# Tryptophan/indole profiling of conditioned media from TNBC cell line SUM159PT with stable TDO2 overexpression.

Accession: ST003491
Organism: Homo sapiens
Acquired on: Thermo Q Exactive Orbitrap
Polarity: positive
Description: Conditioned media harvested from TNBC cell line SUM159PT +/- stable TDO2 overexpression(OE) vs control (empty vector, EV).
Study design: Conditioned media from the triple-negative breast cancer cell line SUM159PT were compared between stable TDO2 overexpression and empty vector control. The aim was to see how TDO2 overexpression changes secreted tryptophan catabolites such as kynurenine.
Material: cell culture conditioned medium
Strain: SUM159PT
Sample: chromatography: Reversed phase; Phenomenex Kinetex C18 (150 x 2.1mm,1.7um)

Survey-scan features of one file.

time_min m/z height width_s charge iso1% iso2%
0.85 301.141 3.5e4 8 - - -
0.85 167.999 3.3e4 8 - - -
0.85 172.977 3.2e4 7 - - -
0.85 193.930 3.2e4 8 - - -
0.85 192.976 2.9e4 6 - - -
0.85 116.002 2.8e4 6 - - -
0.85 155.994 2.8e4 6 - - -
0.85 156.966 2.7e4 6 - - -
0.85 207.985 2.6e4 6 - - -
0.85 183.989 2.5e4 5 - - -
0.85 151.039 2.5e4 5 - - -
0.85 186.981 2.4e4 6 - - -
0.85 138.995 2.2e4 5 - - -
0.85 155.974 2.2e4 4 - - -
0.85 140.986 2.1e4 2 - - -
0.85 114.967 2.0e4 4 - - -
0.85 71.029 2.0e4 4 - - -
0.85 151.950 1.9e4 6 - - -
0.85 194.975 1.9e4 6 - - -
0.85 168.016 1.9e4 7 - - -
0.85 140.962 1.8e4 3 - - -
0.85 197.153 1.7e4 3 - - -
0.85 269.211 1.5e4 2 - - -
0.85 205.118 4.1e5 2 - - -
0.85 277.175 2.6e5 2 - - -
0.85 242.561 1.6e5 2 - - -
0.85 139.092 1.2e5 2 - - -
0.85 143.082 8.4e4 2 - - -
0.85 242.015 5.4e4 2 - - -
0.85 122.019 4.5e4 6 - - -
0.85 87.004 4.2e4 6 - - -
0.85 117.960 2.5e4 6 - - -
0.85 222.087 2.3e4 2 - - -
0.85 104.030 2.3e4 6 - - -
0.85 116.972 2.0e4 4 - - -
0.85 157.086 1.9e4 4 - - -
0.85 83.085 1.9e4 6 - - -
0.85 114.964 1.8e4 5 - - -
0.85 120.981 1.7e4 2 - - -
0.85 104.034 1.7e4 2 - - -
0.86 277.103 1.7e5 2 - - -
0.86 174.087 1.2e5 2 - - -
0.86 276.118 4.8e4 2 - - -
0.86 168.077 3.8e4 2 - - -
0.86 108.517 2.7e4 8 - - -
0.87 167.093 4.7e5 2 - - -
0.87 576.225 1.1e5 1 - - -
0.87 77.999 3.9e4 6 - - -
0.87 224.011 3.8e4 3 - - -
0.87 154.967 2.1e4 6 - - -
0.87 269.283 2.1e4 4 - - -
0.87 125.060 2.0e4 9 - - -
0.87 141.066 2.2e5 1 - - -
0.87 268.103 1.0e5 2 - - -
0.87 130.602 9.0e4 3 - - -
0.87 128.019 7.6e4 53 - - -
0.87 100.510 7.5e4 7 - - -
0.87 324.059 7.2e4 1 - - -
0.87 83.536 6.6e4 7 - - -
0.87 99.013 6.4e4 4 - - -
0.87 151.096 2.6e4 9 - - -
0.87 97.040 2.5e4 9 - - -
0.87 347.012 2.3e4 4 - - -
0.87 159.006 1.9e4 5 - - -
0.88 156.102 5.4e5 1 - - -
0.88 214.014 3.5e5 2 - - -
0.88 248.113 3.1e5 2 - - -
0.88 140.068 1.5e5 7 - - -
0.88 102.970 3.5e4 6 - - -
0.88 224.623 4.6e5 1 - - -
0.88 267.058 3.3e5 1 - - -
0.88 146.092 2.8e5 1 - - -
0.89 288.202 5.5e5 1 - - -
0.89 175.024 4.9e5 1 - - -
0.89 147.029 4.9e5 1 - - -
0.89 144.605 4.5e5 1 - - -
0.89 230.102 4.3e5 1 - - -
0.89 233.113 4.0e5 1 - - -
0.89 158.045 4.0e5 1 - - -
0.89 214.634 3.9e5 1 - - -
0.89 86.096 3.9e5 2 - - -
0.89 212.004 3.7e5 2 - - -
0.89 221.059 3.0e5 2 - - -
0.89 250.134 3.0e5 1 - - -
0.89 441.110 3.0e5 1 - - -
0.89 144.102 2.9e5 1 - - -
0.89 209.055 2.8e5 1 - - -
0.89 162.076 2.7e5 1 - - -
0.89 346.124 2.5e5 1 - - -
0.89 245.149 2.5e5 1 - - -
0.89 103.050 2.5e5 2 - - -
0.89 112.050 2.5e5 2 - - -
0.89 613.158 2.2e5 1 - - -
0.89 178.086 2.1e5 1 - - -
0.89 202.118 2.1e5 1 - - -
0.89 273.107 2.1e5 1 - - -
0.89 106.023 2.0e5 1 - - -
0.89 70.065 1.9e5 2 - - -
0.89 343.161 1.7e5 1 - - -
0.89 334.124 1.7e5 1 - - -
